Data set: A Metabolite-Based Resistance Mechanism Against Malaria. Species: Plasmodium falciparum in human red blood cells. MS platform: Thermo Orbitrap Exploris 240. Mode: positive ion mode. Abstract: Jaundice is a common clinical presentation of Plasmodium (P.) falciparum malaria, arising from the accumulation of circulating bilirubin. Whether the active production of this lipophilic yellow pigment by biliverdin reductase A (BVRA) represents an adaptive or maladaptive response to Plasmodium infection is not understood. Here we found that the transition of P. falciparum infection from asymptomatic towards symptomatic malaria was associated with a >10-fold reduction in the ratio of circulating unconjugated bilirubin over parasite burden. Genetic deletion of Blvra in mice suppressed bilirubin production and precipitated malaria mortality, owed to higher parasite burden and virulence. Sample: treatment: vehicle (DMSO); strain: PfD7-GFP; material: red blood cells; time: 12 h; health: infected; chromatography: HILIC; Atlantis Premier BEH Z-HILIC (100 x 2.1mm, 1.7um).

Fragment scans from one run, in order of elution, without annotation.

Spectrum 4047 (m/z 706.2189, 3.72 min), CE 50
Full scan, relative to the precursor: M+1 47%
# MZ	Abundance
343.218	63
367.170	63
441.846	66
616.163	100

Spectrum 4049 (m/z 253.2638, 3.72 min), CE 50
# MZ	Abundance
78.809	28
79.766	27
100.579	27
111.528	25
148.640	26
228.431	30
253.265	100

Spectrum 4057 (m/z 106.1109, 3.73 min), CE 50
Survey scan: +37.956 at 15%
# MZ	Abundance
44.951	3
47.038	5
60.081	20
61.084	4
106.112	100

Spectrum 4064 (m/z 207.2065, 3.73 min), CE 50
# MZ	Abundance
47.625	80
49.090	100
71.107	76
72.432	84
107.701	90
117.197	86

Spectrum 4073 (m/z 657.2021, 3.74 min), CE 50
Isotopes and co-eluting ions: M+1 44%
# MZ	Abundance
102.427	86
108.817	100
174.012	94
400.760	96

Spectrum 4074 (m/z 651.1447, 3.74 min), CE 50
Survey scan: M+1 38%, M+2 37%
# MZ	Abundance
482.120	34
483.128	36
497.138	51
498.151	59
541.134	32
542.139	29
557.165	41
592.134	21
615.169	100
616.185	22

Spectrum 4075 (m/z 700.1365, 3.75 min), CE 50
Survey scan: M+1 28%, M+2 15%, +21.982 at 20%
# MZ	Abundance
95.208	100
130.430	99
367.693	97
558.831	89

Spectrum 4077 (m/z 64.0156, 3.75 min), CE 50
# MZ	Abundance
40.486	92
42.364	96
48.274	100
48.335	99
52.182	92
52.481	89
57.349	92
57.926	90
58.124	88
61.937	97

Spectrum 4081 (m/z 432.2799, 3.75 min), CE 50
# MZ	Abundance
50.479	100
57.246	83
98.698	95
102.227	84
146.471	88
166.497	84
168.772	84
221.214	91

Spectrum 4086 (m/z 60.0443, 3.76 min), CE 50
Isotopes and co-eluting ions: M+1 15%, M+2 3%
# MZ	Abundance
43.018	32
60.044	100

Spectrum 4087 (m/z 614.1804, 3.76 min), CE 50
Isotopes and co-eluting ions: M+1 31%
# MZ	Abundance
242.302	4
466.114	6
480.125	11
481.128	18
494.148	5
495.147	65
496.154	92
555.167	92
614.181	100

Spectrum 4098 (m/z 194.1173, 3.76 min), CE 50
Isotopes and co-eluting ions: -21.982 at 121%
# MZ	Abundance
48.025	37
94.949	35
99.959	38
135.044	100
194.117	54

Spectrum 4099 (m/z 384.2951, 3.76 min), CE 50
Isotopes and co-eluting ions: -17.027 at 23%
# MZ	Abundance
55.385	100
68.874	75
141.574	77
245.623	82

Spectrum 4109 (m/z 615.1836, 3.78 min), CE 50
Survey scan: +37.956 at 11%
# MZ	Abundance
107.041	11
333.359	12
482.130	19
496.148	50
497.156	86
498.152	18
556.172	86
615.181	100

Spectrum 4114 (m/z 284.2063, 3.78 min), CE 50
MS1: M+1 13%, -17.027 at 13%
# MZ	Abundance
53.406	94
60.891	85
85.707	99
119.670	100
146.671	88
189.172	93

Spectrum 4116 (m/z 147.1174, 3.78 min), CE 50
# MZ	Abundance
45.034	22
46.957	12
60.081	29
64.927	12
68.922	11
74.943	11
88.044	14
123.964	12
147.118	100

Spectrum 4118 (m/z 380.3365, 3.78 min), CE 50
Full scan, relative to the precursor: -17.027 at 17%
# MZ	Abundance
61.055	79
68.342	82
70.170	80
77.652	76
85.884	89
174.986	74
228.435	100
299.603	79

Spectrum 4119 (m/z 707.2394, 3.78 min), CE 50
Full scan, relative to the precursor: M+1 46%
# MZ	Abundance
89.953	100
110.118	80
487.454	89
540.653	93

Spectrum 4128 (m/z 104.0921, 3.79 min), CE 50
# MZ	Abundance
42.034	5
45.033	27
58.065	9
60.081	100

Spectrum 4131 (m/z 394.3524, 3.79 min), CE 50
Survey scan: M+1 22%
# MZ	Abundance
65.896	90
70.873	100
77.090	87
267.284	88

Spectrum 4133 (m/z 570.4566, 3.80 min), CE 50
# MZ	Abundance
96.179	96
136.592	100
195.773	92
198.467	97
236.737	84

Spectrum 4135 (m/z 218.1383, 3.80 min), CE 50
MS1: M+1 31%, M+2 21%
# MZ	Abundance
80.890	36
85.028	100
99.852	41
183.886	41

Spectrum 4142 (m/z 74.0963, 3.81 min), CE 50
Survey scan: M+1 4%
# MZ	Abundance
46.065	12
74.096	100

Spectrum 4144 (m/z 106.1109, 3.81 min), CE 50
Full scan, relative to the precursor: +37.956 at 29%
# MZ	Abundance
42.034	4
47.038	5
60.081	25
61.084	9
106.112	100

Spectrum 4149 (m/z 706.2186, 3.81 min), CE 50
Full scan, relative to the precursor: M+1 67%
# MZ	Abundance
128.855	69
177.063	61
193.205	67
557.164	100
597.331	71
616.173	94
674.527	67

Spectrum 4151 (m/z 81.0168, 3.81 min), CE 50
# MZ	Abundance
81.017	100
81.053	23

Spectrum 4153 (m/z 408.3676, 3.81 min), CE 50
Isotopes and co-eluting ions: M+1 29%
# MZ	Abundance
111.941	100
141.289	87
144.063	99
196.192	85

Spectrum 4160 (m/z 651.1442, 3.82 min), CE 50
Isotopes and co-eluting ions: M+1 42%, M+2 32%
# MZ	Abundance
482.118	40
483.131	32
497.143	54
498.150	47
541.135	30
542.138	26
557.164	62
592.129	16
615.168	100
651.147	33

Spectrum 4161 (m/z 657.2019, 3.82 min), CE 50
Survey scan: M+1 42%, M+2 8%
# MZ	Abundance
81.028	100
87.456	68
95.320	74
117.439	89
363.912	79
632.674	81

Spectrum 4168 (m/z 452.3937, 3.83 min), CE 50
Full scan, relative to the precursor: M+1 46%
# MZ	Abundance
186.192	94
308.174	82
313.294	88
434.904	100

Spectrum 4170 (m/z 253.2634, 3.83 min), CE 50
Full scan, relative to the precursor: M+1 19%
# MZ	Abundance
61.814	22
68.897	23
136.640	22
151.260	21
253.264	100

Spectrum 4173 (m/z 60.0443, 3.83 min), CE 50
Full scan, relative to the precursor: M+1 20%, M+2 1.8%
# MZ	Abundance
43.018	31
60.044	100

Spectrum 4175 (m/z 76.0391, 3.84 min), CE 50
# MZ	Abundance
44.883	26
76.039	100

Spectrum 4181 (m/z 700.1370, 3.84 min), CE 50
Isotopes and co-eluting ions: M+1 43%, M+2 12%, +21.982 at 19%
# MZ	Abundance
432.951	79
535.133	79
575.298	74
617.182	100

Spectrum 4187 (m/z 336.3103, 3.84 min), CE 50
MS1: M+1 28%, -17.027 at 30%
# MZ	Abundance
51.133	76
63.893	94
64.351	100
93.924	83
161.080	97
188.715	88
201.595	88

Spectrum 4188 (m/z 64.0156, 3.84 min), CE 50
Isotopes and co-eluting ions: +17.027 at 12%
# MZ	Abundance
43.338	91
57.010	100

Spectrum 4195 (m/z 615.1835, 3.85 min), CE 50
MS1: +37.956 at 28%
# MZ	Abundance
121.926	9
258.885	9
405.461	9
441.986	8
482.134	15
496.153	49
497.155	77
498.149	17
556.169	64
615.184	100

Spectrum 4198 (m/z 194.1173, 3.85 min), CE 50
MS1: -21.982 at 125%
# MZ	Abundance
58.065	42
135.045	100
164.829	25
194.117	70

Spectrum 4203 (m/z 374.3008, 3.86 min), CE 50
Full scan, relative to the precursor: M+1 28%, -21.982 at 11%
# MZ	Abundance
85.604	82
133.205	91
169.604	88
217.007	75
222.485	81
233.745	95
311.497	100

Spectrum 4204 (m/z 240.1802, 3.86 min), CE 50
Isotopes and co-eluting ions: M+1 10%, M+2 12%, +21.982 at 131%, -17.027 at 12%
# MZ	Abundance
52.113	100
64.262	90
68.075	93
186.867	86
192.276	92
235.864	95

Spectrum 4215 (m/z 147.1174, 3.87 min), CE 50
# MZ	Abundance
73.909	16
75.031	15
76.070	14
123.964	32
147.118	100

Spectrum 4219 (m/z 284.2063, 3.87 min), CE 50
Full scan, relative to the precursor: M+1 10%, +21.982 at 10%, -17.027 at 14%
# MZ	Abundance
50.690	90
54.905	82
57.316	86
65.808	96
180.273	100

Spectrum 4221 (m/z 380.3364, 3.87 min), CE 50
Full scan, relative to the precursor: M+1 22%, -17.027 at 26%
# MZ	Abundance
52.715	83
60.280	90
85.733	86
89.060	84
111.815	100
113.319	89
114.319	92
197.471	88
313.030	85

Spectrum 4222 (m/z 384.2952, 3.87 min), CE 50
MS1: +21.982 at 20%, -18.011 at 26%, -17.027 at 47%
# MZ	Abundance
62.166	82
70.135	89
95.823	100
119.121	97
123.452	92
177.412	86
304.722	95

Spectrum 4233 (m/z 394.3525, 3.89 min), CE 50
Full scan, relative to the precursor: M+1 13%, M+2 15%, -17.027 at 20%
# MZ	Abundance
53.174	81
54.048	92
68.411	98
130.421	87
134.097	96
154.664	81
175.690	86
215.082	93
228.432	89
367.601	100

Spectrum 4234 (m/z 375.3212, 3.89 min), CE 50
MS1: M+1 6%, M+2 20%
# MZ	Abundance
50.358	82
51.418	90
55.415	84
66.361	100
81.827	87
94.478	92
117.809	89
178.615	88
250.633	97
366.344	83

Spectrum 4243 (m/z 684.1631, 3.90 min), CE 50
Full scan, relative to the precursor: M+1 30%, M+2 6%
# MZ	Abundance
85.945	35
93.552	34
163.225	36
222.631	38
267.345	36
521.141	94
594.171	100

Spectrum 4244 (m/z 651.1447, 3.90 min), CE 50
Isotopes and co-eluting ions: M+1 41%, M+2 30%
# MZ	Abundance
482.120	37
483.127	51
497.144	59
498.151	62
541.129	20
542.137	35
557.163	67
615.167	100
616.182	19
651.150	24

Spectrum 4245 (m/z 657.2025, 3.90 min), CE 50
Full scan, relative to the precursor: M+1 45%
# MZ	Abundance
88.676	72
183.335	100
438.691	78
445.886	74

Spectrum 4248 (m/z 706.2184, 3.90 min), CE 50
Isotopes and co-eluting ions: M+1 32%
# MZ	Abundance
96.186	29
106.506	35
119.622	31
176.367	36
198.680	32
228.430	42
616.179	100
667.077	38

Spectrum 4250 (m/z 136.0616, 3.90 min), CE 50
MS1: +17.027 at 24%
# MZ	Abundance
136.022	17
136.062	100

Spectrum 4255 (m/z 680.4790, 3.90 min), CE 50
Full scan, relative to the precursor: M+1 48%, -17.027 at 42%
# MZ	Abundance
98.471	92
112.994	96
606.455	100

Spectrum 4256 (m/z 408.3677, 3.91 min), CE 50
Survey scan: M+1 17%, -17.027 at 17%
# MZ	Abundance
58.781	78
83.991	81
119.438	87
121.133	89
122.663	100

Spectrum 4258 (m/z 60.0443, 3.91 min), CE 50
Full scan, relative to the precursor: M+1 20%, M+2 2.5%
# MZ	Abundance
43.018	31
60.044	100

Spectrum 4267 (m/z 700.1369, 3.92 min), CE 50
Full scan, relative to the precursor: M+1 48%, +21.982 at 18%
# MZ	Abundance
182.801	80
465.284	100
485.988	92
512.894	88

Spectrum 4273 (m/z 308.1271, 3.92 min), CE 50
# MZ	Abundance
59.063	83
125.549	100
160.774	100
183.084	83
272.246	79

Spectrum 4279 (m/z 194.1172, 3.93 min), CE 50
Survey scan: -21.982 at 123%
# MZ	Abundance
100.107	23
107.049	30
135.045	100
194.118	55

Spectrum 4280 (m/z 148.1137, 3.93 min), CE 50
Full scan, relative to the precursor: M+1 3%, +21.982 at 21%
# MZ	Abundance
40.949	8
45.033	17
49.074	9
59.948	10
60.081	23
71.976	7
89.040	11
131.130	8
148.114	100

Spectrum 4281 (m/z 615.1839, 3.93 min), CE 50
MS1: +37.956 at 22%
# MZ	Abundance
124.977	8
481.127	12
482.136	18
496.149	47
497.158	92
556.170	79
615.182	100

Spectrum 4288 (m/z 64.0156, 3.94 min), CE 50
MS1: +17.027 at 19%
# MZ	Abundance
52.911	99
54.325	100

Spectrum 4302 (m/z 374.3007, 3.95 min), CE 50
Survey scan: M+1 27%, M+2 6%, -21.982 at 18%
# MZ	Abundance
51.952	100
105.095	74
113.000	75
155.811	91
240.910	87
273.057	84

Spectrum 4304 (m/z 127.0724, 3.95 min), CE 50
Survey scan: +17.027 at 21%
# MZ	Abundance
52.482	9
55.611	8
78.810	9
85.051	26
127.073	100

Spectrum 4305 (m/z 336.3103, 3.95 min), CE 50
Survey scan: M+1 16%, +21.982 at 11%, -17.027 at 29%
# MZ	Abundance
211.191	93
244.900	85
290.094	87
315.731	100

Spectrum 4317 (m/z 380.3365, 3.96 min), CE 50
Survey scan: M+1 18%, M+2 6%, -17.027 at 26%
# MZ	Abundance
78.674	90
79.543	75
224.417	87
225.273	99
228.423	100
328.126	73
355.563	83

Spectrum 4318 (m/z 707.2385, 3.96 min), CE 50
# MZ	Abundance
82.545	71
84.955	64
90.704	71
421.869	100

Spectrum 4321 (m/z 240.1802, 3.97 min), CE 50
# MZ	Abundance
50.103	89
84.621	100
162.231	89
223.293	99

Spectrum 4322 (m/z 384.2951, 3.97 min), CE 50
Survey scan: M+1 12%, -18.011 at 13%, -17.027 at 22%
# MZ	Abundance
60.460	96
77.277	85
80.321	90
98.398	85
167.853	87
215.839	100
249.467	95

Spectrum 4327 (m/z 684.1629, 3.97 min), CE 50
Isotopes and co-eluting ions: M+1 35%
# MZ	Abundance
254.810	28
285.009	27
521.141	100
594.172	57
656.172	33

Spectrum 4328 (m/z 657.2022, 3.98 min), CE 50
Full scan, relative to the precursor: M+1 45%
# MZ	Abundance
89.783	100
91.881	80
111.521	82
116.059	77
228.425	86
522.237	89

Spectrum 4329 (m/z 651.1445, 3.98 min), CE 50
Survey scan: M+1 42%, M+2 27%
# MZ	Abundance
482.118	35
483.128	49
497.147	54
498.152	41
541.133	18
542.139	31
557.165	47
600.144	14
615.169	100
651.150	31

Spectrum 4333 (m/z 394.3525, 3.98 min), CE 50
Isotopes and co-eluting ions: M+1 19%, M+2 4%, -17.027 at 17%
# MZ	Abundance
64.468	49
105.156	54
394.349	100

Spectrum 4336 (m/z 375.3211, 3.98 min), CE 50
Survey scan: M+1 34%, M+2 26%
# MZ	Abundance
61.481	96
95.535	100
131.312	76
162.828	83
227.729	98

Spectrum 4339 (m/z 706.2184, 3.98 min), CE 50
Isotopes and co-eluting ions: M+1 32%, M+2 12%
# MZ	Abundance
93.628	32
112.550	34
262.539	39
498.149	59
616.179	100

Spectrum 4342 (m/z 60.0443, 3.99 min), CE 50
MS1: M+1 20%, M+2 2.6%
# MZ	Abundance
43.018	32
60.044	100

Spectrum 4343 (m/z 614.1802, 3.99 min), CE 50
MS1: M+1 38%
# MZ	Abundance
480.125	9
481.128	17
494.139	5
495.147	51
496.154	85
496.241	7
555.166	82
555.274	4
614.181	100

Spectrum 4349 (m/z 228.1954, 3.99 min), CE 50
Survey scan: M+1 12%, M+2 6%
# MZ	Abundance
95.086	100

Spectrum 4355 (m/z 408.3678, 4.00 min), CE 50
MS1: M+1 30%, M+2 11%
# MZ	Abundance
51.188	80
54.438	92
74.150	100
137.944	90
283.002	97

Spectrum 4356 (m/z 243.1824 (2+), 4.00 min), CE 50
# MZ	Abundance
102.091	100
149.144	39
205.633	44
226.183	44

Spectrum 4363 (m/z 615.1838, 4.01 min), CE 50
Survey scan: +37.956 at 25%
# MZ	Abundance
88.973	9
173.039	9
481.129	16
482.135	19
496.149	52
497.157	74
498.151	11
556.173	72
557.164	15
615.182	100

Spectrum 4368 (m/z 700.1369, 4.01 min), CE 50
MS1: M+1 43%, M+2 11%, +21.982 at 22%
# MZ	Abundance
97.935	80
112.060	86
184.055	95
577.253	100

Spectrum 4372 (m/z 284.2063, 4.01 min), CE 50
# MZ	Abundance
59.249	79
66.671	83
89.935	100
104.277	98

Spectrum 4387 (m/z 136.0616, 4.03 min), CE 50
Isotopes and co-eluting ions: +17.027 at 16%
# MZ	Abundance
127.935	10
136.062	100

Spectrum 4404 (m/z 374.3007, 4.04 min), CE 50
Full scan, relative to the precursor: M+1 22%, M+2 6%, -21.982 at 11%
# MZ	Abundance
53.147	72
89.427	73
94.618	100
189.613	84
293.115	95

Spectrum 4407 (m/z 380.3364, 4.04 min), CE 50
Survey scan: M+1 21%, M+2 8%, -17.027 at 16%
# MZ	Abundance
82.658	84
89.061	100
112.705	77
128.912	84
290.810	100
316.516	88

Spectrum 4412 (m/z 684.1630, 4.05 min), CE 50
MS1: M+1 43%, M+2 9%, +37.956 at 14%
# MZ	Abundance
176.901	20
521.135	100
579.140	24
594.166	47

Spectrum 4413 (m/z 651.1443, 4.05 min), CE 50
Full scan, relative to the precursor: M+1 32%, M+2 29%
# MZ	Abundance
482.119	38
483.127	32
497.141	65
498.149	37
542.144	29
557.163	50
592.134	27
615.167	100
616.175	21
651.148	25

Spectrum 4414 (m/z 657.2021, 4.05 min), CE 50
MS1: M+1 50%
# MZ	Abundance
74.242	78
156.904	77
236.488	89
252.601	97
473.586	89
621.505	100

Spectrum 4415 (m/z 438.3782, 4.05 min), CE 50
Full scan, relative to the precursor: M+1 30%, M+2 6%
# MZ	Abundance
89.060	100
156.168	77
183.802	69
200.221	81
432.969	84

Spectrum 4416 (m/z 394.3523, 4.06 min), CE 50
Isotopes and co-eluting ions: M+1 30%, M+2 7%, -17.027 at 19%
# MZ	Abundance
50.642	47
58.476	46
102.543	43
179.610	49
260.396	45
394.348	100

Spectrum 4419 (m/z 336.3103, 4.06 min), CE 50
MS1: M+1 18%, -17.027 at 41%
# MZ	Abundance
71.923	93
251.755	100
272.231	96
319.991	92

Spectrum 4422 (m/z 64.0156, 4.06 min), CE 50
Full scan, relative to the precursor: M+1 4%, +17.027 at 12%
# MZ	Abundance
42.688	100
60.372	87

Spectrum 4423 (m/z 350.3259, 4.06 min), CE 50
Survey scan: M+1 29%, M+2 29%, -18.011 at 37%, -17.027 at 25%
# MZ	Abundance
51.709	78
58.588	100
71.261	85
115.508	82
259.237	81

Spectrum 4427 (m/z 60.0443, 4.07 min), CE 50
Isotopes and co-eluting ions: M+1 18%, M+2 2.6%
# MZ	Abundance
42.034	1
43.018	32
60.044	100

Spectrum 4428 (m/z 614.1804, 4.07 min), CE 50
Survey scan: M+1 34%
# MZ	Abundance
84.016	4
89.060	4
466.110	6
479.119	5
480.124	10
481.131	14
495.146	56
496.153	83
555.167	82
614.180	100

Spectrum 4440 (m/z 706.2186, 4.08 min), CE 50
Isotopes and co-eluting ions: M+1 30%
# MZ	Abundance
102.403	51
498.146	57
616.175	100

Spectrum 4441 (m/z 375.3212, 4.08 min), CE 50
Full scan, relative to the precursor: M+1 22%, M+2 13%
# MZ	Abundance
119.177	100
360.622	94

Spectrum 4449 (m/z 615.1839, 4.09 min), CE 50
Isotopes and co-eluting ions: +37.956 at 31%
# MZ	Abundance
159.007	11
288.119	9
496.151	53
497.156	84
498.151	11
518.276	9
556.171	62
615.182	100

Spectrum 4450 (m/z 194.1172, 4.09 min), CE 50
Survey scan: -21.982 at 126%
# MZ	Abundance
57.108	16
58.065	23
63.190	20
63.197	19
72.533	16
81.252	17
135.044	100
135.696	21
194.118	53

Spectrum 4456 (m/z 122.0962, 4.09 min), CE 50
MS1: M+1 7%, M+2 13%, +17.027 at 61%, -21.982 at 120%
# MZ	Abundance
60.279	7
122.096	100

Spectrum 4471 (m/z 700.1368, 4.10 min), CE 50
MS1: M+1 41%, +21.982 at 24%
# MZ	Abundance
167.709	95
187.333	97
233.051	97
265.307	97
341.471	100
645.991	93
